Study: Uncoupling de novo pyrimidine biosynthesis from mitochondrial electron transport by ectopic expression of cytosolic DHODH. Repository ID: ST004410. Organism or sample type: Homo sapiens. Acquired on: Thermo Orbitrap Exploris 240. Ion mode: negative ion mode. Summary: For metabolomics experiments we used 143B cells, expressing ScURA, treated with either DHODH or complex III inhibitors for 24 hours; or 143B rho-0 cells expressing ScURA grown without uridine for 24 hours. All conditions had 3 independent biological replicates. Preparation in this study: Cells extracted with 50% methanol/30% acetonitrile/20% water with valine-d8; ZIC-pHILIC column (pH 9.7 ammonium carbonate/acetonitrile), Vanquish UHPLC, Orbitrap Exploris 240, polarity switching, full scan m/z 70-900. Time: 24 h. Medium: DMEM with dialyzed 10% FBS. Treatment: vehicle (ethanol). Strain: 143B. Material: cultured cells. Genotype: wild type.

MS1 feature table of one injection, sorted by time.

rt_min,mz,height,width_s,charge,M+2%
8.21,175.092,2.0e5,10,-,-
8.21,199.098,2.0e5,27,-,-
8.23,300.049,1.9e6,13,-,-
8.23,99.045,1.3e5,7,-,-
8.24,151.520,3.9e5,6,-,-
8.24,516.204,1.9e5,6,-,-
8.26,67.453,9.9e5,4,-,-
8.26,157.051,1.9e5,5,-,-
8.27,301.052,2.9e5,14,-,-
8.27,302.539,1.9e5,13,-,-
8.27,116.072,1.8e5,7,-,-
8.29,606.048,6.6e5,13,-,-
8.29,128.997,2.4e5,7,-,-
8.30,705.999,7.0e5,5,-,-
8.30,134.047,4.1e5,12,-,-
8.30,352.996,3.9e5,15,-,-
8.30,356.992,2.4e5,6,-,-
8.32,161.046,6.0e5,21,-,-
8.32,61.000,5.0e5,4,-,-
8.32,354.993,3.1e5,9,-,-
8.32,63.809,1.9e5,18,-,-
8.32,111.009,1.8e5,14,-,-
8.33,629.059,4.6e5,20,-,-
8.35,795.031,3.6e5,12,-,-
8.35,118.993,3.1e5,35,-,-
8.37,474.146,2.8e5,10,-,-
8.37,606.124,2.6e5,7,-,-
8.37,72.993,2.4e5,11,-,-
8.37,103.004,2.2e5,8,-,-
8.38,628.056,2.0e6,20,-,-
8.38,684.052,4.4e5,20,-,-
8.38,700.554,2.2e5,5,-,-
8.38,179.056,1.9e5,19,-,-
8.38,143.035,1.7e5,15,-,-
8.38,281.161,1.4e5,10,-,-
8.40,634.034,9.5e5,10,1,-
8.40,320.988,3.8e5,6,-,-
8.41,61.000,5.4e5,10,-,-
8.41,129.019,2.2e5,21,-,-
8.41,796.033,2.1e5,12,-,-
8.41,171.006,2.0e5,10,-,-
8.43,341.108,4.9e5,24,-,-
8.43,610.084,2.6e5,18,-,-
8.43,254.221,2.4e5,7,-,-
8.43,63.809,1.9e5,10,-,-
8.43,151.771,1.8e5,12,-,-
8.44,606.099,1.9e6,13,-,-
8.44,205.960,1.1e6,17,-,-
8.46,606.033,7.3e5,13,-,-
8.46,634.535,4.1e5,16,-,-
8.46,606.024,4.1e5,9,-,-
8.47,494.047,4.0e5,10,-,-
8.49,151.520,8.1e5,14,-,-
8.49,207.956,4.5e5,13,-,-
8.49,228.205,1.6e5,8,-,-
8.50,67.454,2.0e6,14,-,-
8.50,182.964,6.5e5,33,-,-
8.52,165.041,1.5e5,7,-,-
8.53,613.140,1.1e6,8,1,-
8.53,60.991,1.0e6,4,-,-
8.53,705.999,8.2e5,4,-,-
8.53,726.033,5.7e5,6,-,-
8.53,60.999,4.6e5,6,-,-
8.53,427.025,3.3e5,11,-,-
8.55,202.072,1.2e6,16,1,-
8.55,268.916,4.2e5,4,-,-
8.55,776.072,3.7e5,6,-,-
8.55,824.010,3.5e5,5,-,-
8.55,61.004,2.2e5,45,-,-
8.57,147.030,1.2e6,12,-,-
8.57,60.999,5.1e5,6,-,-
8.57,322.044,2.2e5,6,-,-
8.57,185.082,1.6e5,8,-,-
8.58,426.022,2.3e6,12,-,-
8.58,704.051,2.1e6,6,1,-
8.58,338.988,1.1e6,6,-,-
8.58,802.028,5.9e5,6,-,-
8.58,439.085,2.5e5,8,-,-
8.60,266.968,2.0e6,7,-,-
8.60,168.991,1.8e6,7,-,-
8.60,178.884,2.8e5,6,-,-
8.60,187.098,2.3e5,6,-,-
8.61,523.999,4.5e5,10,-,-
8.61,398.025,2.9e5,7,-,-
8.63,255.224,2.9e5,6,-,-
8.63,281.161,2.0e5,7,-,-
8.63,171.066,1.7e5,7,-,-
8.64,145.014,8.7e5,13,-,-
8.64,63.809,1.7e5,6,-,-
8.66,326.989,3.4e5,12,-,-
8.71,216.928,7.9e5,29,-,-
8.71,229.012,4.7e5,15,-,-
8.72,412.882,1.5e6,37,-,-
8.72,174.947,5.2e5,13,-,-
8.72,128.997,3.6e5,19,-,-
8.74,534.804,2.1e5,7,-,-
8.75,157.087,4.6e5,12,-,-
8.77,333.059,4.6e5,16,-,-
8.77,285.271,3.5e5,14,-,-
8.80,179.056,1.0e6,10,-,-
8.80,334.880,1.0e6,16,-,-
8.81,198.918,3.0e5,17,-,-
8.83,226.865,8.3e5,7,-,-
8.85,314.905,1.3e6,37,-,-
8.85,272.934,1.0e6,17,-,-
8.86,176.932,1.6e6,11,-,-
8.86,194.938,7.9e5,9,-,-
8.86,80.965,5.6e5,16,-,-
8.88,742.333,1.7e6,5,-,-
8.88,226.862,1.3e6,15,-,-
8.88,73.030,6.4e5,116,-,-
8.88,490.881,4.4e5,13,-,-
8.89,213.150,4.6e5,8,-,-
8.89,73.231,4.5e5,10,-,-
8.91,782.808,1.8e6,11,-,-
8.91,791.321,1.3e6,13,-,-
8.91,840.310,9.9e5,8,-,-
8.91,880.784,9.6e5,8,-,-
8.92,115.040,6.5e5,11,-,-
8.92,370.910,5.4e5,15,-,-
8.92,236.903,4.3e5,17,-,-
8.92,161.046,3.5e5,26,-,-
8.94,134.943,2.2e6,11,-,-
8.94,195.951,1.1e6,16,-,-
8.94,177.940,7.6e5,9,-,-
8.94,392.904,7.2e5,13,-,-
8.94,446.820,3.3e5,7,-,-
8.96,88.004,7.6e5,28,-,-
8.96,157.087,5.5e5,20,-,-
8.96,84.991,3.6e5,18,-,-
8.97,254.913,8.3e5,22,-,-
8.97,176.932,7.7e5,4,-,-
8.99,230.991,5.1e5,4,-,-
8.99,143.071,3.7e5,12,-,-
9.00,115.004,8.4e5,9,-,-
9.00,185.118,4.8e5,24,-,-
9.02,82.030,2.4e5,20,-,-
9.03,196.895,6.9e5,8,-,-
9.03,63.809,1.9e5,25,-,-
9.05,510.859,7.5e5,25,-,-
9.05,185.082,2.9e5,14,-,-
9.05,157.123,2.9e5,19,-,-
9.05,145.051,1.7e5,7,-,-
9.08,168.990,2.6e5,12,-,-
9.08,266.968,2.4e5,13,-,-
9.08,116.035,2.4e5,14,-,-
9.08,119.035,1.5e5,10,-,-
9.10,356.999,1.5e6,16,-,-
9.10,610.800,9.2e5,17,-,-
9.10,454.976,2.4e5,10,-,-
9.11,171.066,2.9e5,15,-,-
9.11,513.822,2.4e5,10,-,-
9.11,213.186,1.9e5,21,-,-
9.13,387.009,5.0e5,8,-,-
9.13,297.244,4.8e5,47,-,-
9.14,259.022,2.2e6,16,-,-
9.14,608.836,2.9e5,11,-,-
9.14,227.165,2.6e5,7,-,-
9.16,128.035,1.9e6,38,1,-
9.16,289.033,8.7e5,12,-,-
9.16,226.864,4.8e5,17,-,-
9.16,168.991,3.9e5,6,-,-
9.16,165.041,2.8e5,8,-,-
9.16,663.025,2.4e5,9,-,-
9.17,255.224,3.4e5,11,-,-
9.19,171.103,7.0e5,54,-,-
9.19,254.221,2.0e5,9,-,-
9.19,122.024,1.8e5,10,-,-
9.19,130.087,1.6e5,14,-,-
9.21,282.020,7.2e5,9,-,-
9.21,62.783,5.6e5,10,-,-
9.21,239.140,2.3e5,7,-,-
9.21,281.161,1.9e5,14,-,-
9.21,173.118,1.4e5,9,-,-
9.22,701.942,9.5e5,11,-,-
9.22,605.970,1.5e5,7,-,-
9.22,185.112,1.3e5,9,-,-
9.24,184.002,3.4e5,9,-,-
9.24,129.019,2.1e5,25,-,-
9.24,681.952,1.4e5,13,-,-
9.25,561.908,5.2e5,10,-,-
9.25,799.919,3.4e5,10,-,-
9.25,118.051,2.7e5,17,-,-
9.27,625.934,4.1e5,11,-,-
9.27,280.949,3.6e5,6,-,-
9.27,563.904,2.4e5,13,-,-
9.27,308.058,1.7e5,13,-,-
9.27,126.498,1.6e5,10,-,-
9.27,170.997,1.5e5,13,-,-
9.28,527.958,1.7e6,12,1,14
9.28,500.971,3.6e5,9,-,-
9.28,562.906,3.4e5,12,-,-
9.28,280.450,2.9e5,10,-,-
9.28,256.232,1.3e5,15,-,-
9.30,263.475,8.9e5,10,2,-
9.30,527.970,2.2e5,17,-,-
9.30,117.056,1.3e5,10,-,-
9.31,169.087,1.7e5,4,-,-
9.31,103.999,1.6e5,16,-,-
9.33,625.948,8.4e5,11,-,-
9.33,430.993,1.9e5,7,-,-
9.33,84.991,1.6e5,12,-,-
9.35,319.044,2.4e5,8,-,-
9.36,723.925,3.6e5,17,-,-
9.36,199.969,2.1e5,7,-,-
9.36,143.035,1.8e5,8,-,-
9.36,143.108,1.3e5,5,-,-
9.38,134.047,2.2e5,37,-,-
9.39,187.098,1.6e5,8,-,-
9.41,184.986,1.1e6,6,-,-
9.41,216.928,7.3e5,10,-,-
9.41,742.068,4.1e5,10,-,-
9.46,574.935,4.0e5,9,-,-
9.46,178.884,1.9e5,8,-,-
9.47,454.976,7.6e5,9,-,-
9.47,519.052,6.8e5,8,-,-
9.47,285.073,4.0e5,10,-,-
9.47,552.953,1.7e5,9,-,-
9.47,102.056,1.7e5,18,-,-
9.47,121.030,1.5e5,15,-,-
9.49,476.958,4.8e5,8,-,-
9.49,434.986,3.7e5,9,-,-
9.49,378.981,2.3e5,8,-,-
9.49,563.113,2.0e5,5,-,-
9.49,275.089,1.9e5,10,-,-
9.49,82.030,1.8e5,14,-,-
9.49,63.809,1.8e5,21,-,-
9.50,440.132,2.5e5,13,-,-
9.50,445.015,2.0e5,9,-,-
9.50,72.993,1.3e5,20,-,-
9.52,303.083,1.7e6,7,1,-
9.52,401.060,1.4e6,8,1,-
9.52,434.864,2.7e5,24,-,-
9.52,283.192,1.9e5,25,-,-
9.53,216.928,8.2e5,21,-,-
9.53,60.987,4.7e5,7,-,-
9.53,198.918,2.6e5,32,-,-
9.53,239.140,2.3e5,32,-,-
9.53,199.098,2.3e5,29,-,-
9.53,489.076,2.1e5,8,-,-
9.55,402.010,4.9e5,7,-,-
9.55,87.045,2.3e5,27,-,-
9.55,236.903,1.8e5,16,-,-
9.56,380.015,1.1e6,8,-,-
9.56,60.996,7.9e5,7,-,-
9.56,60.990,7.6e5,12,-,-
9.56,477.992,4.0e5,9,-,-
9.56,163.062,3.3e5,84,-,-
9.56,281.161,2.3e5,58,-,-
9.56,168.981,2.0e5,11,-,-
9.56,143.108,1.4e5,11,-,-
9.58,282.963,7.1e5,8,-,-
9.60,370.978,4.3e5,7,-,-
9.60,333.029,2.9e5,9,-,-
9.60,115.077,1.4e5,12,-,-
9.61,401.051,3.7e5,13,-,-
9.61,270.216,1.7e5,8,-,-
9.63,336.887,3.4e5,18,-,-
9.63,308.058,2.1e5,18,-,-
9.63,130.051,1.6e5,12,-,-
9.64,282.953,6.1e5,8,-,-
9.64,145.051,2.0e5,8,-,-
9.64,168.989,1.3e5,15,-,-
9.64,143.035,1.1e5,9,-,-
9.66,667.064,8.0e5,11,1,57
9.66,118.993,1.8e5,11,-,-
9.68,194.937,6.8e5,10,-,-
9.68,305.069,3.0e5,11,-,-
9.69,96.960,1.3e6,8,-,-
9.69,532.841,2.9e5,23,-,-
9.69,205.160,1.6e5,6,-,-
9.69,430.993,1.5e5,10,-,-
9.71,611.145,6.6e5,13,1,-
9.71,116.929,2.1e5,16,-,-
9.71,84.991,1.8e5,14,-,-
9.72,392.892,2.6e5,18,-,-
9.72,173.082,1.5e5,24,-,-
9.75,187.098,2.7e5,7,-,-
9.75,171.066,1.9e5,9,-,-
9.75,86.025,1.8e5,6,-,-
9.77,118.952,2.5e5,16,-,-
9.77,353.004,2.1e5,5,-,-
9.77,100.986,1.9e5,26,-,-
9.77,238.910,1.8e5,22,-,-
9.78,204.945,2.2e5,9,-,-
9.80,588.075,3.6e5,11,-,-
9.80,256.241,2.2e5,8,-,-
9.80,310.979,2.0e5,8,-,-
9.82,182.964,6.8e5,21,-,-
9.83,202.950,4.7e5,9,-,-
9.83,71.014,2.3e5,13,-,-
9.85,111.009,2.2e6,11,-,-
9.85,166.975,3.1e5,4,-,-
9.85,165.041,2.0e5,19,-,-
9.86,359.002,6.3e5,7,-,-
9.86,247.057,4.7e5,10,-,-
9.86,88.988,3.3e5,19,-,-
9.86,246.939,2.7e5,9,-,-
9.86,63.809,1.7e5,39,-,-
9.88,602.921,4.3e5,10,-,-
9.89,138.971,9.4e5,7,-,-
9.89,213.186,3.0e5,35,-,-
9.91,264.943,1.3e6,7,-,-
9.91,504.943,5.1e5,7,-,-
9.91,251.962,3.9e5,12,-,-
9.91,89.043,2.9e5,9,-,-
9.91,539.879,1.9e5,4,-,-
9.91,299.259,1.6e5,4,-,-
9.93,288.987,8.2e5,7,-,-
9.93,91.022,7.7e5,79,-,-
9.93,402.995,7.2e5,8,-,-
9.93,504.930,6.7e5,8,-,-
9.93,176.926,2.7e5,5,-,-
9.93,538.881,2.4e5,12,-,-
9.93,283.192,1.7e5,17,-,-
9.96,275.017,1.3e6,12,-,-
9.96,580.928,3.5e5,10,-,-
9.97,98.956,5.8e5,8,-,-
9.97,195.927,4.6e5,5,-,-
9.97,176.917,2.5e5,5,-,-
9.99,602.909,4.6e5,10,-,-
9.99,196.932,3.9e5,7,-,-
10.00,216.909,1.6e6,7,-,-
10.00,372.984,1.5e6,10,-,-
10.00,196.923,1.4e6,8,-,-
10.00,272.924,4.9e5,11,-,-
10.00,118.942,2.1e5,7,-,-
10.02,61.000,5.8e5,6,-,-
10.02,686.040,3.0e5,9,-,-
10.02,336.868,1.7e5,8,-,-
10.03,196.895,2.3e6,4,-,-
10.03,98.967,9.8e5,79,-,-
10.03,196.885,5.7e5,6,-,-
10.03,216.919,5.7e5,8,-,-
10.03,118.051,2.1e5,13,-,-
10.05,194.937,1.8e6,5,-,-
10.05,176.936,1.4e6,4,-,-
10.07,129.019,1.4e6,8,-,-
10.07,442.017,7.3e5,14,-,-
10.07,85.030,5.6e5,9,-,-
10.07,71.014,3.0e5,12,-,-
10.07,174.937,2.3e5,14,-,-
10.07,168.990,1.8e5,15,-,-
10.08,436.956,2.7e5,10,-,-
10.08,61.006,1.9e5,24,-,-
10.08,306.077,1.8e5,7,-,-
10.10,60.999,4.1e5,7,-,-
10.10,118.952,2.0e5,8,-,-
10.10,113.024,1.7e5,13,-,-
10.11,436.965,3.8e5,8,-,-
10.11,602.921,2.6e5,7,-,-
10.11,131.035,2.3e5,10,-,-
10.13,338.988,2.0e6,12,-,-
10.13,134.047,1.7e5,9,-,-
10.13,156.946,1.7e5,9,-,-
10.14,360.970,3.6e5,11,-,-
10.16,604.070,7.8e5,9,1,-
10.18,251.470,2.9e5,11,-,-
10.18,166.994,1.7e5,4,-,-
10.19,579.954,4.2e5,9,-,-
10.19,601.936,4.0e5,11,-,-
10.19,88.988,1.5e5,8,-,-
10.21,503.959,5.7e5,8,-,-
10.21,402.010,2.5e5,10,-,-
10.21,503.947,2.4e5,6,-,-
10.21,131.071,1.5e5,14,-,-
10.25,118.051,1.9e5,9,-,-
10.27,171.066,2.5e5,15,-,-
10.28,194.947,1.6e6,6,-,-
10.28,314.905,8.7e5,4,-,-
10.28,216.929,6.6e5,13,-,-
10.28,198.918,2.7e5,11,-,-
10.30,87.045,2.3e5,21,-,-
10.30,118.993,2.0e5,25,-,-
10.30,90.971,1.2e5,9,-,-
10.32,294.916,3.5e5,12,-,-
10.32,285.271,3.0e5,34,-,-
10.32,306.077,2.9e5,26,-,-
10.32,199.098,2.3e5,7,-,-
10.33,430.993,1.9e5,9,-,-
10.33,213.186,1.5e5,6,-,-
10.36,116.929,7.6e5,13,-,-
10.36,173.009,6.1e5,10,-,-
10.36,84.009,3.3e5,32,-,-
10.38,176.936,1.7e6,4,-,-
10.38,314.905,9.9e5,5,-,-
10.38,238.911,2.9e5,18,-,-
10.38,197.895,2.8e5,12,-,-
10.38,432.970,2.7e5,13,-,-
10.38,254.221,1.5e5,8,-,-
10.41,158.944,2.1e5,28,-,-
10.41,99.009,1.3e5,8,-,-
10.43,60.990,6.5e5,7,-,-
10.44,196.939,2.4e5,24,-,-
10.46,61.000,6.7e5,9,-,-
10.46,505.988,1.5e5,9,-,-
10.47,256.241,1.9e5,5,-,-
10.49,239.140,2.0e5,20,-,-
10.51,194.947,1.8e6,4,-,-
10.51,131.035,2.9e5,20,-,-
